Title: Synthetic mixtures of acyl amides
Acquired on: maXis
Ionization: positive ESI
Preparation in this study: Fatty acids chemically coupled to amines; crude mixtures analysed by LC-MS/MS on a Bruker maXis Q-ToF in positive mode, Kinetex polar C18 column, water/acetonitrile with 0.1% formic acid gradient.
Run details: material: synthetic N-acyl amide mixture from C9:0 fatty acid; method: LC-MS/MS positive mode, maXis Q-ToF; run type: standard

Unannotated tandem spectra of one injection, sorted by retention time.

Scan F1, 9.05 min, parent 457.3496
109.1026 [58] 123.0438 [105] 123.0805 [67] 183.0627 [44] 195.0976 [57] 197.0840 [46] 209.0825 [46] 211.0934 [43] 265.1067 [44] 457.3496 [999]

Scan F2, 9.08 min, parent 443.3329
123.0415 [63] 137.0580 [32] 181.0810 [35] 197.0828 [44] 209.0782 [45] 237.1129 [34] 251.1261 [39] 255.1218 [54] 441.2394 [30] 441.3177 [119] 443.3338 [999]

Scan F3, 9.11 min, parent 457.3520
123.0414 [109] 137.0530 [45] 139.0754 [46] 195.0985 [39] 209.0829 [55] 221.1136 [46] 237.1090 [55] 251.1283 [49] 267.1240 [44] 283.1147 [37] 286.1371 [38] 291.0809 [55] 325.1580 [34] 347.1428 [49] 455.2141 [47] 455.3250 [41] 457.3538 [999]

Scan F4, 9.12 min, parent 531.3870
123.0413 [71] 165.0520 [25] 179.0688 [28] 197.0797 [54] 209.0794 [44] 211.0959 [25] 223.0947 [27] 249.1823 [21] 255.1208 [32] 279.1329 [27] 473.3638 [21] 529.3662 [36] 531.3876 [999]

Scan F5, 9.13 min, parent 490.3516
123.0802 [9] 169.0824 [10] 183.0652 [11] 197.0802 [17] 247.1326 [14] 278.1719 [49] 431.3153 [11] 487.3618 [175] 488.3640 [69] 490.3510 [999]

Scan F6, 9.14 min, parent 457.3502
109.1001 [54] 123.0428 [119] 137.0601 [129] 165.0527 [37] 181.0877 [89] 195.1005 [39] 237.1140 [47] 295.1513 [39] 403.2007 [70] 455.2310 [52] 457.3498 [999]

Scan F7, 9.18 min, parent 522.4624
85.0762 [73] 207.1853 [123] 213.1965 [41] 225.1973 [999] 226.2001 [199] 364.3338 [80]

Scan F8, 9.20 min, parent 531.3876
123.0442 [65] 169.0869 [22] 179.0691 [27] 197.0808 [19] 209.0797 [46] 211.0920 [24] 251.1297 [21] 271.1090 [22] 311.1479 [21] 473.3966 [41] 529.3361 [40] 529.4191 [56] 531.3865 [999]

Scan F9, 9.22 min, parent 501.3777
123.0416 [118] 163.0725 [28] 179.0678 [27] 181.0845 [94] 193.0829 [46] 209.0871 [27] 237.1144 [30] 253.1064 [26] 267.1107 [27] 499.3635 [116] 501.3763 [999]

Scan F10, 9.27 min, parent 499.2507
123.0418 [999] 137.0559 [399] 139.0750 [415] 177.0880 [361] 179.0618 [332] 179.1025 [326] 181.0856 [878] 193.0856 [396] 195.1005 [536] 197.0809 [517] 209.0815 [632] 221.1160 [316] 223.0930 [338] 251.1260 [377] 253.1435 [549] 295.1501 [396] 497.2733 [431] 497.3505 [370]

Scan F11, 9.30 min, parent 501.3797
123.0417 [51] 137.0554 [34] 151.0761 [36] 164.0798 [34] 179.1063 [43] 181.0839 [81] 193.0860 [52] 197.0790 [65] 237.1124 [35] 255.1203 [49] 295.1446 [44] 329.1722 [32] 499.3655 [91] 501.3774 [999]

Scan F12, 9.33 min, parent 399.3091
121.0627 [52] 123.0422 [76] 163.0749 [42] 183.0609 [48] 195.0957 [40] 209.0797 [134] 255.1223 [46] 397.1828 [58] 397.2950 [60] 399.3078 [999]

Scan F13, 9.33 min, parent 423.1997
123.0411 [88] 137.0590 [54] 137.0973 [48] 156.0821 [64] 177.0911 [44] 184.1147 [60] 209.0795 [78] 237.1082 [85] 268.2066 [999] 269.2090 [105] 295.1470 [68] 421.2162 [50] 423.1994 [106]

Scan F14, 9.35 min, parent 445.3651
443.3358 [999] 445.3662 [705]

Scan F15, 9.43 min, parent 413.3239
123.0397 [73] 207.1034 [56] 209.0787 [114] 223.0927 [67] 225.0859 [50] 237.1124 [61] 267.1243 [64] 295.1176 [60] 411.2042 [44] 411.3083 [60] 413.3253 [999]

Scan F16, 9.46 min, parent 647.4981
121.0634 [17] 123.0419 [48] 137.0542 [19] 165.0573 [25] 181.0836 [33] 195.1010 [23] 209.0776 [31] 211.0945 [42] 249.1933 [27] 255.1194 [20] 279.1256 [16] 417.3054 [19] 435.3176 [17] 489.3648 [17] 645.3587 [17] 645.4526 [22] 645.4960 [42] 647.4969 [999]

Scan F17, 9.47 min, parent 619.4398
123.0443 [83] 195.1007 [48] 197.0787 [51] 237.0751 [36] 251.1258 [33] 287.9516 [35] 341.1624 [40] 393.9727 [80] 413.9751 [78] 455.9907 [66] 475.9925 [138] 477.9853 [157] 540.0060 [415] 541.0154 [50] 558.0123 [100] 617.3441 [34] 617.4669 [75] 619.4393 [999]

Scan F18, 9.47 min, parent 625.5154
123.0412 [81] 181.0825 [50] 209.0794 [101] 323.1523 [41] 367.1731 [44] 540.0116 [182] 558.0198 [89] 622.0283 [999] 623.0320 [332]

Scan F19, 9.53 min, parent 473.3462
95.0847 [50] 123.0419 [130] 181.0828 [38] 209.0790 [95] 253.1387 [32] 281.1375 [42] 473.3445 [999]

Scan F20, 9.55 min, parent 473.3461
137.0572 [42] 209.0788 [39] 255.1273 [30] 363.1742 [27] 375.2547 [27] 470.3544 [42] 471.3357 [28] 473.3450 [999]

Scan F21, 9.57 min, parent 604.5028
123.0401 [74] 137.0589 [62] 181.0852 [76] 197.0803 [102] 237.1054 [58] 249.1938 [536] 250.1935 [88] 251.1254 [62] 263.2116 [347] 277.2272 [58] 446.3033 [53] 446.3703 [999] 447.3748 [311] 543.4405 [72] 545.4185 [63] 601.4765 [135] 602.4585 [91] 604.5010 [499]

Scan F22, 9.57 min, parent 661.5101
123.0421 [77] 163.0726 [33] 181.0846 [28] 195.1009 [28] 209.0799 [27] 223.0960 [37] 237.1095 [48] 255.1170 [30] 269.1348 [29] 271.1107 [30] 281.1369 [28] 309.1235 [30] 329.1557 [32] 449.3372 [28] 543.4469 [36] 658.5112 [37] 659.4777 [71] 661.5118 [999]

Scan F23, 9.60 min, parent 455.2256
123.0417 [999] 137.0567 [954] 139.1458 [255] 177.0876 [297] 181.0853 [393] 193.0846 [454] 207.0983 [606] 208.1024 [319] 209.0804 [686] 223.0913 [412] 235.1303 [512] 253.1051 [309] 261.1338 [268] 267.1198 [554] 281.1326 [322] 293.1357 [293] 297.1259 [342] 453.2515 [297]

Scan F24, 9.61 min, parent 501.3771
123.0409 [75] 123.0792 [26] 165.0542 [22] 177.0869 [30] 179.0707 [26] 179.1023 [26] 181.0807 [30] 193.0840 [24] 209.0768 [23] 223.0947 [30] 237.1057 [30] 239.1261 [20] 251.0869 [23] 255.1158 [21] 279.1584 [22] 283.1128 [23] 499.2711 [34] 501.3762 [999]

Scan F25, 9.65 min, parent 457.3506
123.0410 [93] 123.0797 [32] 137.0590 [42] 151.1456 [39] 163.0741 [33] 165.0531 [33] 179.0678 [34] 181.0827 [34] 183.0650 [35] 193.0838 [34] 195.0980 [46] 197.0788 [74] 209.0794 [69] 237.1094 [43] 255.1208 [38] 267.1178 [46] 455.3317 [38] 457.3505 [999]

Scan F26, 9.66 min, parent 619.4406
123.0423 [84] 137.0589 [30] 177.0879 [37] 197.0763 [31] 251.1244 [32] 289.9470 [29] 323.1446 [39] 331.9572 [32] 393.9691 [37] 413.9773 [65] 415.9758 [46] 455.9878 [40] 475.9953 [65] 477.9853 [156] 540.0065 [286] 558.0137 [126] 617.4744 [67] 619.4404 [999]

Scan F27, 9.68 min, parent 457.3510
111.0801 [40] 123.0427 [56] 137.0587 [22] 163.0732 [24] 165.0523 [26] 181.0858 [58] 183.0598 [29] 193.0847 [31] 197.0779 [35] 223.0954 [38] 235.0947 [23] 237.1120 [62] 255.1175 [40] 267.1184 [34] 283.1227 [19] 311.1485 [28] 455.2184 [30] 457.3504 [999]

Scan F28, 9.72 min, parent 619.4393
123.0387 [43] 193.0851 [39] 197.0822 [34] 237.1082 [38] 289.9452 [30] 331.9508 [47] 393.9738 [33] 413.9745 [47] 415.9773 [32] 455.9851 [40] 475.9943 [51] 477.9886 [99] 540.0060 [279] 558.0162 [76] 559.4533 [32] 617.3198 [28] 617.4519 [103] 619.4391 [999]

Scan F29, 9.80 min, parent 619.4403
123.0407 [30] 197.0789 [28] 209.0828 [26] 211.0957 [42] 237.1129 [26] 331.9564 [31] 389.3029 [26] 393.9737 [37] 415.9798 [62] 455.9904 [45] 475.9953 [42] 477.9871 [103] 540.0057 [253] 558.0151 [82] 616.4832 [28] 617.4715 [54] 617.5140 [31] 619.4390 [999]

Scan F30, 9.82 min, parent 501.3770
109.0996 [21] 123.0421 [73] 137.0575 [27] 165.0562 [20] 181.0827 [30] 183.0623 [33] 197.0778 [24] 209.0775 [30] 221.1191 [30] 223.0909 [22] 235.1292 [28] 237.1156 [20] 255.1214 [44] 267.1205 [30] 443.3496 [20] 499.2670 [21] 499.3684 [40] 501.3771 [999]

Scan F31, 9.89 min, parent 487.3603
95.0868 [13] 123.0424 [27] 137.0579 [20] 197.0777 [15] 209.0782 [13] 211.0929 [11] 237.1085 [11] 239.1145 [12] 295.1511 [11] 484.2504 [10] 484.3670 [14] 485.3940 [72] 487.3609 [999]

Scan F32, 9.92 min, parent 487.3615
113.0590 [14] 121.0664 [12] 123.0420 [25] 137.0554 [13] 153.0494 [11] 181.0832 [12] 195.0972 [21] 197.0768 [11] 209.0806 [25] 211.0811 [10] 325.1551 [11] 431.3599 [11] 484.3716 [13] 485.2781 [12] 485.3213 [14] 485.3503 [21] 485.3960 [44] 487.3609 [999]

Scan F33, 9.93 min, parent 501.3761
121.0637 [31] 123.0407 [70] 123.0768 [28] 137.0565 [29] 163.0738 [29] 179.0703 [30] 181.0846 [66] 195.1003 [32] 209.0796 [25] 235.1303 [30] 237.1094 [56] 239.1196 [22] 255.1201 [25] 293.1768 [23] 295.1509 [50] 296.1599 [23] 319.1279 [23] 501.3769 [999]

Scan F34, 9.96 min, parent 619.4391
123.0415 [50] 137.0572 [36] 181.0841 [30] 193.0846 [50] 223.0939 [34] 267.1170 [38] 295.1521 [32] 307.1554 [31] 415.9767 [38] 475.9945 [55] 477.9914 [81] 540.0033 [145] 558.0165 [52] 616.4938 [34] 617.3256 [39] 617.4400 [86] 617.5233 [35] 619.4398 [999]

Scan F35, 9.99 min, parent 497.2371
121.0619 [350] 123.0406 [999] 137.0579 [453] 177.0852 [557] 179.1039 [566] 181.0812 [472] 195.1025 [797] 197.0813 [681] 209.0804 [435] 223.0925 [311] 237.1102 [477] 267.1209 [631] 309.1653 [295] 311.1456 [382] 323.1483 [288] 369.1902 [299] 494.5667 [635] 495.2598 [309]

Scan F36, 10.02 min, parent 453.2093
123.0424 [713] 137.0581 [593] 153.0542 [482] 177.0917 [422] 179.0691 [545] 191.0709 [414] 193.0845 [414] 195.0977 [470] 209.0778 [987] 221.1123 [812] 223.0976 [931] 251.0858 [394] 267.1174 [888] 325.1641 [577] 391.2504 [422] 393.1906 [509] 451.1955 [478] 451.2367 [999]

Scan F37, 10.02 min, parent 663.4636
113.0614 [30] 123.0424 [53] 177.0889 [25] 179.1019 [29] 195.1019 [30] 209.0772 [52] 237.1096 [62] 255.1266 [27] 283.1149 [24] 321.2022 [25] 325.1320 [28] 333.2060 [39] 601.4805 [26] 660.5227 [42] 661.3781 [31] 661.4477 [41] 661.5386 [35] 663.4670 [999]

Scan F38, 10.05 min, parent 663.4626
123.0426 [60] 137.0606 [33] 163.0735 [32] 181.0846 [53] 197.0797 [43] 209.0806 [49] 237.1085 [27] 255.1234 [27] 309.1393 [29] 311.1492 [35] 323.1461 [34] 341.1576 [32] 382.1911 [27] 495.2624 [29] 661.2534 [28] 661.4445 [44] 661.4991 [45] 663.4662 [999]

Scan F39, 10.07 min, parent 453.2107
123.0428 [365] 137.0562 [515] 163.0745 [524] 165.0537 [397] 193.0830 [631] 205.0853 [350] 209.0786 [896] 211.0924 [534] 223.0954 [500] 237.1115 [440] 267.1200 [705] 283.1151 [406] 295.1499 [496] 333.1994 [334] 391.2498 [340] 451.2261 [412] 451.2674 [450] 453.2061 [999]

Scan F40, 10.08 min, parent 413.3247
101.0594 [28] 123.0418 [109] 181.0841 [28] 183.0647 [42] 193.0813 [32] 209.0780 [114] 210.0866 [43] 223.0914 [47] 237.1079 [66] 251.0887 [36] 267.1217 [43] 323.1785 [27] 411.1915 [26] 413.3236 [999]

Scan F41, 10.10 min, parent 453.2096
121.0620 [396] 123.0428 [689] 135.0800 [268] 177.0869 [253] 181.0466 [240] 181.0870 [448] 193.0837 [438] 209.0800 [999] 221.1160 [636] 237.1067 [260] 251.1252 [240] 253.0998 [235] 267.1223 [356] 279.1619 [240] 295.1540 [260] 323.1499 [270] 451.2275 [421] 453.2133 [413]

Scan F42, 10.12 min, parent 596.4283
123.0409 [114] 181.0853 [118] 195.0977 [133] 197.0773 [101] 209.0797 [95] 221.1125 [62] 223.0946 [97] 251.1305 [61] 265.1066 [82] 293.1372 [66] 295.1154 [93] 295.1437 [82] 323.1486 [85] 325.1581 [70] 335.1821 [68] 351.1816 [70] 456.3100 [190] 596.4283 [999]

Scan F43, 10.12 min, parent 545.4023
123.0419 [49] 123.0813 [18] 137.0567 [25] 165.0897 [19] 181.0867 [27] 193.0847 [28] 197.0812 [23] 209.0774 [44] 255.1203 [23] 265.1092 [26] 265.1428 [20] 349.1859 [24] 487.3746 [23] 487.4151 [19] 542.4119 [54] 543.3915 [33] 543.4345 [39] 545.4013 [999]

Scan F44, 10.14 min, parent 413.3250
123.0438 [103] 123.0823 [32] 137.0570 [43] 163.0679 [26] 181.0838 [26] 193.0841 [44] 197.0818 [33] 207.1008 [51] 209.0789 [53] 223.0952 [56] 251.1242 [27] 255.1285 [29] 265.1073 [25] 277.1422 [26] 309.1660 [26] 411.2004 [32] 413.3262 [999]

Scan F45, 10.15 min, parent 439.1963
121.0622 [364] 123.0405 [700] 137.0554 [481] 164.0795 [399] 179.1051 [518] 181.0852 [656] 191.0706 [434] 193.0857 [873] 197.0791 [377] 209.0793 [999] 235.1313 [380] 237.1095 [867] 251.1272 [449] 267.1199 [399] 309.1263 [575] 311.1496 [534] 381.1892 [399] 437.2409 [967]

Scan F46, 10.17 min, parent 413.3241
123.0426 [81] 137.0557 [29] 150.0659 [29] 165.0519 [31] 165.0920 [31] 181.0827 [59] 183.0652 [29] 191.0682 [43] 197.0770 [41] 209.0820 [49] 223.0972 [38] 237.1143 [32] 283.1162 [38] 295.1142 [32] 411.1971 [35] 411.2412 [46] 413.3259 [999]

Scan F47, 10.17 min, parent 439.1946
121.0638 [262] 123.0417 [999] 137.0547 [385] 164.0816 [340] 165.0553 [210] 181.0845 [455] 193.0856 [475] 195.1001 [278] 197.0798 [269] 209.0754 [278] 235.1312 [358] 237.1092 [414] 251.0901 [262] 253.1039 [249] 267.1257 [388] 279.1214 [208] 437.2280 [688] 439.1988 [358]

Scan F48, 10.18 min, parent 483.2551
121.0624 [547] 123.0420 [999] 133.1026 [372] 137.0560 [553] 179.0669 [332] 181.0842 [787] 182.0871 [341] 195.1021 [490] 197.0815 [530] 209.0790 [458] 235.1301 [721] 237.1120 [956] 255.1207 [358] 295.1498 [518] 311.1483 [372] 351.1791 [404] 481.2429 [355] 483.2485 [510]

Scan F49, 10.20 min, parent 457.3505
121.0639 [32] 123.0433 [59] 137.0571 [48] 165.0490 [18] 177.0893 [25] 181.0865 [28] 183.0636 [18] 195.1011 [28] 197.0781 [29] 209.0797 [58] 235.1298 [20] 237.1137 [16] 265.1437 [17] 267.1230 [33] 455.2218 [19] 455.2636 [24] 455.3547 [25] 457.3513 [999]

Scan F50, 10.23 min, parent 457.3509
123.0432 [87] 124.0473 [20] 137.0566 [47] 165.0909 [27] 179.0690 [56] 181.0820 [48] 183.0620 [56] 193.0821 [21] 197.0767 [23] 209.0786 [40] 223.0957 [40] 235.1296 [26] 237.1103 [35] 239.0868 [24] 255.1194 [22] 327.1400 [28] 455.2281 [40] 457.3515 [999]

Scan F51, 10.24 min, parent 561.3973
123.0823 [16] 163.0766 [21] 181.0882 [17] 209.0773 [28] 223.0940 [31] 233.1133 [16] 237.1116 [28] 247.1323 [17] 249.1064 [15] 291.1520 [17] 295.1484 [23] 305.1330 [21] 501.4256 [16] 558.4559 [21] 559.2990 [22] 559.3790 [66] 559.4680 [173] 561.3979 [999]

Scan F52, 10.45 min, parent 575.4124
123.0430 [21] 181.0828 [37] 193.0845 [15] 195.0970 [12] 209.0807 [21] 221.1147 [11] 239.0880 [15] 239.1299 [13] 277.1085 [16] 283.1166 [13] 313.1650 [11] 337.1598 [11] 515.4599 [15] 572.4745 [15] 573.2892 [15] 573.3879 [31] 573.4894 [49] 575.4115 [999]

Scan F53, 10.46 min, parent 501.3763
123.0419 [58] 137.0587 [35] 139.0728 [23] 165.0524 [16] 177.0877 [14] 179.0672 [30] 181.0848 [18] 193.0853 [27] 195.0984 [25] 209.0819 [16] 235.1283 [27] 237.1089 [46] 239.0931 [14] 253.1041 [18] 295.1486 [17] 499.2495 [34] 499.3660 [23] 501.3753 [999]

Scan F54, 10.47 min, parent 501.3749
121.0599 [27] 123.0424 [43] 137.0592 [21] 179.0678 [22] 181.0839 [40] 193.0837 [22] 195.1003 [36] 197.0802 [22] 211.0944 [19] 221.1162 [20] 223.0899 [23] 235.1298 [20] 253.1426 [25] 255.1203 [24] 277.1416 [19] 295.1525 [20] 313.1318 [19] 501.3755 [999]

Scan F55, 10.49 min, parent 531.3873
181.0863 [19] 251.1256 [18] 529.3859 [23] 529.4608 [436] 531.3877 [999]

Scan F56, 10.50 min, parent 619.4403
123.0426 [39] 137.0569 [22] 138.0635 [17] 179.0688 [17] 235.1281 [22] 255.1239 [17] 307.1157 [16] 311.1479 [18] 321.1335 [16] 323.1459 [17] 329.1576 [18] 477.9877 [39] 540.0071 [60] 616.4953 [15] 617.3595 [15] 617.4380 [40] 617.4908 [15] 619.4396 [999]

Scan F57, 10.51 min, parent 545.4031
123.0429 [76] 123.0817 [16] 137.0585 [16] 138.0688 [15] 181.0843 [25] 195.0999 [17] 211.0934 [16] 223.0925 [16] 237.1105 [16] 295.1513 [23] 445.2919 [15] 487.3668 [22] 542.4094 [17] 543.2965 [18] 543.3510 [16] 543.3965 [26] 543.4377 [51] 545.4030 [999]

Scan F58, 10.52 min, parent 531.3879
123.0436 [15] 137.0590 [22] 179.0706 [10] 181.0833 [18] 193.0852 [12] 195.0990 [8] 197.0809 [11] 209.0800 [11] 223.0953 [17] 235.1324 [9] 295.1531 [9] 528.4419 [16] 529.2739 [11] 529.3674 [14] 529.4589 [205] 531.3877 [999]

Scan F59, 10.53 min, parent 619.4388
123.0406 [35] 179.1021 [15] 181.0831 [23] 193.0873 [18] 197.0785 [28] 237.1108 [18] 309.1723 [16] 331.9547 [14] 393.9639 [21] 477.9930 [18] 540.0092 [77] 558.0131 [26] 616.5452 [18] 617.3019 [18] 617.3439 [27] 617.4264 [35] 617.5179 [23] 619.4393 [999]

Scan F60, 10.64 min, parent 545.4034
123.0408 [19] 137.0557 [19] 179.0693 [17] 181.0811 [27] 195.1006 [22] 197.0795 [28] 209.0809 [37] 237.1467 [16] 251.1257 [28] 283.1121 [20] 295.1493 [16] 297.1331 [23] 487.3721 [22] 543.2922 [16] 543.3276 [20] 543.3779 [26] 543.4664 [35] 545.4028 [999]

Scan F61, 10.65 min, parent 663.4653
123.0413 [39] 137.0565 [28] 158.9681 [20] 177.0894 [26] 179.1074 [33] 181.0831 [21] 193.0860 [24] 209.0774 [44] 223.0980 [21] 237.1085 [44] 251.1283 [22] 277.1789 [25] 323.1488 [22] 329.1586 [23] 353.1581 [20] 661.4270 [39] 661.5207 [24] 663.4651 [999]

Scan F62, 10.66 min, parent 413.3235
121.0623 [25] 123.0424 [100] 153.0487 [27] 163.0713 [25] 165.0488 [30] 179.0693 [24] 179.1052 [27] 181.0863 [27] 197.0769 [54] 205.0822 [25] 209.0789 [121] 221.1189 [27] 223.0929 [61] 239.0914 [27] 251.0929 [33] 255.1219 [41] 279.1231 [32] 413.3248 [999]

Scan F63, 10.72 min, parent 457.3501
121.0620 [23] 123.0427 [88] 137.0588 [39] 165.0491 [20] 181.0830 [27] 183.0646 [21] 193.0836 [22] 195.0975 [18] 197.0787 [28] 209.0794 [28] 211.0945 [18] 223.0930 [18] 237.1083 [39] 251.1259 [19] 267.1178 [19] 367.1767 [23] 455.2349 [22] 457.3502 [999]

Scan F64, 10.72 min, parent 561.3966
109.1007 [18] 121.0642 [21] 123.0441 [34] 163.0746 [20] 181.0826 [25] 193.0850 [23] 195.1002 [17] 197.0793 [35] 209.0804 [23] 249.1785 [17] 253.1376 [16] 261.1086 [16] 558.4979 [33] 559.3242 [22] 559.3789 [56] 559.4326 [56] 559.5108 [33] 561.3968 [999]

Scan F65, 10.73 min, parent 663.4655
123.0437 [41] 137.0572 [25] 178.0972 [21] 181.0824 [30] 183.0643 [28] 193.0817 [40] 197.0799 [32] 211.0958 [24] 223.0996 [21] 239.0889 [21] 267.1244 [24] 293.1335 [25] 335.1429 [23] 353.1903 [27] 363.1812 [21] 605.4163 [22] 661.4593 [34] 663.4657 [999]

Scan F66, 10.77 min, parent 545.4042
123.0416 [31] 137.0595 [29] 139.0728 [17] 179.0678 [17] 183.0641 [12] 195.0955 [12] 197.0743 [15] 209.0784 [28] 235.1284 [16] 251.1277 [15] 255.1221 [23] 291.1587 [13] 319.2196 [12] 335.1834 [14] 543.3929 [19] 543.4419 [25] 543.4789 [41] 545.4035 [999]

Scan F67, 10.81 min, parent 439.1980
121.0636 [334] 123.0422 [999] 137.0588 [568] 179.0686 [313] 181.0870 [459] 193.0823 [419] 195.0995 [410] 197.0785 [265] 207.1026 [223] 209.0797 [409] 223.0957 [306] 237.1103 [573] 251.0929 [351] 251.1274 [376] 267.1230 [345] 295.1541 [244] 311.1498 [414] 437.2260 [760]

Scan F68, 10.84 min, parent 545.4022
123.0413 [15] 137.0564 [14] 181.0829 [25] 183.0642 [13] 195.1022 [23] 197.0783 [23] 207.1028 [15] 209.0772 [33] 253.1456 [17] 255.1227 [19] 267.1284 [18] 397.1911 [15] 459.3490 [14] 543.3353 [16] 543.3878 [19] 543.4360 [19] 543.4737 [31] 545.4030 [999]

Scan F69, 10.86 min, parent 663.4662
123.0422 [40] 179.0676 [22] 193.0845 [46] 197.0816 [51] 209.0791 [42] 235.1281 [19] 237.1070 [24] 311.1453 [25] 323.1480 [24] 325.1659 [20] 335.2173 [23] 349.1614 [21] 351.1819 [22] 365.1977 [25] 661.4489 [49] 661.5029 [27] 661.5630 [25] 663.4652 [999]

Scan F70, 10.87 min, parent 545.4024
123.0414 [49] 181.0862 [18] 195.1016 [26] 197.0768 [13] 209.0783 [15] 211.0959 [12] 221.1136 [24] 223.0889 [17] 279.1190 [16] 295.1110 [13] 295.1561 [18] 307.1583 [13] 543.2433 [13] 543.3171 [21] 543.3656 [29] 543.4041 [28] 543.4686 [19] 545.4021 [999]

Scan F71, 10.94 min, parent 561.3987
123.0408 [16] 181.0853 [17] 197.0788 [13] 203.1010 [11] 209.0808 [24] 235.1361 [17] 237.1116 [12] 249.1082 [17] 267.1262 [13] 283.1027 [15] 293.1367 [15] 391.2626 [12] 558.4890 [46] 559.2701 [17] 559.3176 [12] 559.3905 [41] 559.5048 [47] 561.3969 [999]

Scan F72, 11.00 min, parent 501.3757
121.0613 [17] 123.0417 [20] 137.0570 [40] 179.1053 [21] 181.0849 [21] 183.0616 [16] 193.0835 [17] 195.1044 [24] 197.0771 [21] 209.0763 [25] 235.1339 [12] 237.1063 [36] 251.1230 [12] 295.1493 [13] 309.1580 [12] 445.3624 [13] 499.3655 [34] 501.3753 [999]

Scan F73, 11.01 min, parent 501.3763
123.0403 [39] 124.0466 [20] 163.0695 [13] 177.0922 [23] 179.1060 [17] 181.0817 [29] 197.0801 [16] 209.0798 [21] 223.0937 [20] 237.1081 [21] 238.1136 [19] 253.1044 [14] 255.1197 [21] 267.1231 [15] 329.1636 [16] 499.2600 [20] 499.3667 [22] 501.3766 [999]

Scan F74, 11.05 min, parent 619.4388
123.0427 [24] 181.0846 [17] 191.0686 [15] 195.0984 [16] 197.0793 [23] 209.0784 [20] 221.1136 [18] 253.1451 [18] 255.1190 [20] 267.1201 [18] 295.1552 [12] 329.1612 [16] 351.1768 [12] 616.5471 [30] 617.3274 [21] 617.4172 [40] 617.5084 [12] 619.4396 [999]
